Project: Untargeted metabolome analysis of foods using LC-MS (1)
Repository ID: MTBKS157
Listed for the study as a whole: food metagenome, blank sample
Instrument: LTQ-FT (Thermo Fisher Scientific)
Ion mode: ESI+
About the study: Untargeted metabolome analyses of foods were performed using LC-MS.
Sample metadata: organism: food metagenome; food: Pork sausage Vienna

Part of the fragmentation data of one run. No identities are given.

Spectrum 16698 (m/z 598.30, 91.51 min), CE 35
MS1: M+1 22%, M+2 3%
227.061   9
286.250   28
287.179   5
312.209   34
313.231   7
338.369   6
390.340   4
399.237   4
427.157   10
449.352   3
484.242   16
485.392   5
512.250   100
513.253   32

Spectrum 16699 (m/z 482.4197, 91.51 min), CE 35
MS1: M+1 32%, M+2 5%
177.100   19
209.154   28
241.156   25
255.199   48
269.221   64
283.121   34
297.177   39
303.354   64
311.325   47
321.374   100
325.300   35
339.188   55
353.103   37
423.255   72

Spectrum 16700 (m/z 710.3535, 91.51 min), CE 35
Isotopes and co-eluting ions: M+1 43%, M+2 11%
597.282   100
598.310   80

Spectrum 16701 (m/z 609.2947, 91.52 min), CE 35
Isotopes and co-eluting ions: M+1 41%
227.076   11
272.186   8
298.178   25
312.274   20
350.154   7
364.358   10
425.304   9
435.219   12
453.293   21
461.361   10
496.339   29
510.244   37
524.310   100
538.264   91

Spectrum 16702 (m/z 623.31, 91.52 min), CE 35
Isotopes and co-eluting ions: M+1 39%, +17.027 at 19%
227.045   29
286.152   5
312.199   100
338.273   4
362.084   4
383.134   4
425.335   4
435.335   5
453.264   26
510.364   20
520.449   12
538.348   95
539.490   4
605.349   4

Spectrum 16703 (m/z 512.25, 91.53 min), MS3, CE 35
305.081   7
312.243   4
364.243   5
371.345   4
381.196   5
383.273   7
385.176   5
390.301   9
399.211   29
409.185   13
427.279   100
429.320   4
484.322   52
494.310   14

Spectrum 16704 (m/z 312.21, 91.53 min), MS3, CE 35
111.913   10
227.035   100

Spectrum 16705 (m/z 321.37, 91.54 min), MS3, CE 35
91.222   4
99.063   4
151.170   6
181.076   5
217.032   7
221.110   4
303.344   100

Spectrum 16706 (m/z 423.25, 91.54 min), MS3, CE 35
153.244   22
209.390   40
269.263   59
283.175   100
338.861   34
339.524   84
353.236   35

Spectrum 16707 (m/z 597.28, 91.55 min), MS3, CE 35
201.062   6
227.104   16
286.227   35
312.227   50
338.257   7
364.228   5
390.088   3
427.120   13
449.409   4
468.001   4
475.353   5
484.266   26
512.249   100

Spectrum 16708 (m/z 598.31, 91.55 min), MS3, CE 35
227.161   10
277.381   12
286.237   35
287.053   12
312.117   41
313.309   36
338.100   7
427.347   11
428.262   31
444.577   11
484.276   9
485.297   17
512.223   89
513.319   100

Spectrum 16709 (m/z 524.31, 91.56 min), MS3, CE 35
227.255   9
312.447   8
376.499   6
397.421   7
399.231   8
402.327   11
409.259   5
411.374   11
425.111   26
435.217   6
437.495   8
453.227   100
496.239   20
506.220   27

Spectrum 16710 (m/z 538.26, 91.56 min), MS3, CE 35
331.175   13
369.110   3
385.217   6
390.303   13
397.400   5
405.328   3
409.251   9
411.131   14
425.266   31
435.302   4
437.298   8
453.302   100
510.261   26
520.376   16

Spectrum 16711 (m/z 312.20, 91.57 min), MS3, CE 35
112.003   5
227.099   100

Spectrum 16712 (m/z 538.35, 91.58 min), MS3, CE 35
226.775   29
260.126   63
268.984   25
312.859   19
357.291   9
362.136   58
371.282   17
398.449   15
416.367   16
425.364   14
434.843   11
453.412   87
510.466   100
520.298   23

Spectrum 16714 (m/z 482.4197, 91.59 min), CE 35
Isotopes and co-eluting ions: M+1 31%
223.047   36
241.180   82
254.993   39
269.152   85
283.084   65
297.323   85
303.352   67
311.220   49
325.318   47
339.348   52
353.160   34
367.248   53
381.205   48
423.353   100

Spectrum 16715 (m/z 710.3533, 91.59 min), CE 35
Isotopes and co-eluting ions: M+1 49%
286.259   3
312.282   5
512.275   3
596.748   5
597.359   100

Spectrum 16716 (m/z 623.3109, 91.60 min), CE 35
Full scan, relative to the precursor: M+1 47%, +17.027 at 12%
199.163   4
227.020   18
286.289   3
312.238   82
338.224   12
390.242   4
425.330   7
453.031   13
510.260   6
520.292   5
538.250   100
605.353   4

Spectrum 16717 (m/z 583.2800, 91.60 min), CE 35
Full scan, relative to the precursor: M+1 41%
237.140   17
350.222   6
427.053   7
435.326   24
470.277   7
498.344   100
512.247   49

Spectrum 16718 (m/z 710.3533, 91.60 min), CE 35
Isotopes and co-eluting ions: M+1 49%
286.168   4
312.302   10
512.058   4
513.269   5
597.256   97
598.282   100

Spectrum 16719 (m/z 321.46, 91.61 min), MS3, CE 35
95.102   29
97.200   54
106.914   54
111.125   13
120.560   48
163.117   87
165.039   11
247.264   43
269.816   41
303.361   100

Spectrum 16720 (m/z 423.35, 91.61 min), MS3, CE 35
284.266   64
321.033   25
325.339   7
339.152   100
351.564   61

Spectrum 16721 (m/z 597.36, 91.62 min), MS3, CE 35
201.020   3
227.091   5
286.237   27
312.246   32
338.170   7
364.313   4
399.371   8
427.210   11
475.416   3
484.394   21
494.326   4
512.237   100

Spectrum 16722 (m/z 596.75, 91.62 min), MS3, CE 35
227.012   4
277.200   4
286.267   22
312.260   10
338.289   6
364.272   4
399.171   10
427.244   23
475.391   4
484.363   34
494.265   6
512.280   100

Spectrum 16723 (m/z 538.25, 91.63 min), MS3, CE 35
250.990   17
281.319   15
362.271   29
397.184   12
407.192   16
409.347   18
411.236   14
416.148   16
425.289   24
435.386   17
453.181   65
510.229   100
510.896   11
520.229   48

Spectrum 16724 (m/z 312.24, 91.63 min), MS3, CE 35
111.921   6
227.115   100

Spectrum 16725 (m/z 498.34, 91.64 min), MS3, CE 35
281.007   10
296.171   24
318.951   8
324.087   29
345.251   13
348.180   12
350.419   14
376.152   14
383.142   12
385.162   7
399.158   49
427.244   100
456.291   6
470.337   55

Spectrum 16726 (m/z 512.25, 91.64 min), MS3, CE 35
218.464   5
224.894   6
317.125   10
338.041   18
362.237   6
371.205   12
377.214   21
381.206   11
390.262   8
399.266   51
427.263   100
470.274   13
484.235   40
494.450   4

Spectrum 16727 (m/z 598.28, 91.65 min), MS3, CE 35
201.135   11
286.169   13
287.419   10
312.288   40
313.356   17
399.197   9
427.305   18
429.465   11
484.195   20
485.268   43
494.390   9
495.261   16
512.377   100
513.314   96

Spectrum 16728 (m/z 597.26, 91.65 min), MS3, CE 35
227.025   12
284.091   4
286.229   26
312.255   38
338.341   4
364.143   4
399.265   6
427.290   10
449.053   4
468.291   3
475.360   6
484.320   17
494.311   8
512.279   100

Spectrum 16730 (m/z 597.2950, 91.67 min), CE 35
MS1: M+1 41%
200.956   4
227.085   7
286.179   26
312.190   27
362.299   5
399.279   5
427.159   9
475.406   7
484.330   19
494.229   3
512.267   100

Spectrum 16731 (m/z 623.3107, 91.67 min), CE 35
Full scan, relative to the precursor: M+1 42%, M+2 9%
199.033   6
227.112   26
286.067   4
312.211   100
338.241   4
416.277   3
425.241   3
435.240   4
453.143   8
510.349   14
520.311   4
538.330   77

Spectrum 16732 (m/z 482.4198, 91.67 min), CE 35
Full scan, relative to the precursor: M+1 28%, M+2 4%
156.981   21
208.985   25
241.067   25
251.180   32
255.114   29
269.150   82
283.248   67
297.272   45
311.252   50
321.345   100
325.231   56
339.273   48
353.279   27
423.242   81

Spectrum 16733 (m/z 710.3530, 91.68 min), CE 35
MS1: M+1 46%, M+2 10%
312.207   6
512.213   4
597.272   100

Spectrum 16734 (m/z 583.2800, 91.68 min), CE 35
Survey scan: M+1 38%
237.149   24
298.223   4
350.165   3
376.326   4
399.237   5
427.222   16
435.359   12
470.347   7
497.714   9
498.370   100
512.221   61

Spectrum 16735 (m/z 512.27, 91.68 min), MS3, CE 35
279.109   6
284.181   13
305.195   8
312.410   4
359.172   7
371.256   5
383.352   10
385.281   7
390.224   13
399.234   30
409.176   7
427.268   100
484.335   79
494.223   15

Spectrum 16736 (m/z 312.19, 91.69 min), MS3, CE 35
227.117   100

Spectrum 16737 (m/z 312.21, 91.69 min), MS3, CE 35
112.090   4
227.096   100

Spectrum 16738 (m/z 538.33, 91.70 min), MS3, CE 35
218.270   10
251.277   9
277.107   10
279.321   10
307.323   16
362.212   31
397.277   33
416.322   55
425.151   50
435.241   31
453.306   83
494.740   11
510.357   100
520.335   67

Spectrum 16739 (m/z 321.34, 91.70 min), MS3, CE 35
303.236   100

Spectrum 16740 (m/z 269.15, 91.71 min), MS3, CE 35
149.354   79
184.950   100

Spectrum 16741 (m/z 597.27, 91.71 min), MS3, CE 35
226.953   6
279.101   3
286.130   18
312.283   38
338.246   11
381.250   3
390.456   4
399.181   15
427.266   10
449.457   4
475.333   5
484.347   17
494.480   7
512.247   100

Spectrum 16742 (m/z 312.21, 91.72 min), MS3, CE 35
112.019   12
226.940   100
227.578   5

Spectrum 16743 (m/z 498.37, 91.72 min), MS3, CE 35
240.923   6
255.156   4
296.164   15
324.233   31
348.406   5
350.300   6
357.288   10
376.231   4
383.318   6
399.324   35
401.227   6
427.197   100
470.341   62
480.378   12

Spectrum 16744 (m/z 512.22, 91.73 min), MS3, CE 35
221.266   12
277.288   6
279.408   7
310.146   8
336.156   7
338.295   50
352.477   6
364.346   6
381.258   7
383.226   11
399.201   35
427.245   100
468.365   5
484.261   41

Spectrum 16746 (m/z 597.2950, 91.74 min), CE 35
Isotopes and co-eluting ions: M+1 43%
201.048   4
227.098   9
286.293   24
312.209   36
338.247   4
362.314   5
399.228   5
427.158   11
475.270   6
484.220   21
512.225   100

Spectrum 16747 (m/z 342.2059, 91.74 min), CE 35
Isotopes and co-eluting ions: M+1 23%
220.198   5
229.079   100
257.172   3

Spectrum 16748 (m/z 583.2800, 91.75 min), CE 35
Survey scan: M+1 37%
237.225   22
272.076   3
286.127   3
298.192   4
324.153   4
376.285   3
390.322   3
399.252   6
427.245   18
435.308   11
470.273   7
484.288   6
498.289   100
512.295   53

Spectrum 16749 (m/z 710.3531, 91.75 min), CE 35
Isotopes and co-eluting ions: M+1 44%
286.279   3
312.258   6
597.258   100

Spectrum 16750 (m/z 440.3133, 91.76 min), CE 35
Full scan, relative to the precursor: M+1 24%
397.296   29
421.434   27
422.261   100

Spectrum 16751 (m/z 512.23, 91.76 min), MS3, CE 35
260.112   8
284.066   10
312.280   5
338.128   15
359.278   6
381.303   11
383.269   7
385.151   7
390.314   17
399.146   41
409.271   16
427.224   100
484.305   92
494.088   9

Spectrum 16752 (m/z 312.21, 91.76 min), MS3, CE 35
111.810   4
227.016   100

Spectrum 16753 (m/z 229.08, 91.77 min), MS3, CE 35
135.028   7
149.135   4
156.956   3
160.989   99
171.019   6
173.084   12
187.114   31
199.137   100

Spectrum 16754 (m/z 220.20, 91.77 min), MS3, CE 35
84.114   100
112.073   71
134.940   43

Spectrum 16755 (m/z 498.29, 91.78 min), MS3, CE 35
255.119   5
305.101   5
322.078   4
324.232   33
350.009   6
363.143   4
376.230   6
381.182   4
399.348   25
427.198   100
454.558   5
456.221   5
470.279   29
480.578   7

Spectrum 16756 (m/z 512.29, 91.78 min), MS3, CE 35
198.927   6
226.837   9
249.216   5
255.256   12
305.057   11
308.123   6
310.203   12
336.400   12
338.249   44
390.281   7
399.338   37
427.166   100
484.333   35
494.390   7

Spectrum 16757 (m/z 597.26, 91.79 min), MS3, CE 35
227.196   13
260.223   6
286.190   11
312.184   29
338.221   9
366.217   3
399.128   5
427.076   4
484.375   21
512.340   100
514.337   4

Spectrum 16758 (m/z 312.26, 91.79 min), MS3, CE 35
112.323   4
153.837   4
226.527   20
227.158   100

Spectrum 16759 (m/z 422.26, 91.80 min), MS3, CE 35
266.449   14
268.409   8
379.238   100
404.615   6
407.453   3

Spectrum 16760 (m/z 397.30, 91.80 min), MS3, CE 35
172.960   7
225.074   10
263.407   7
299.164   100
379.566   7
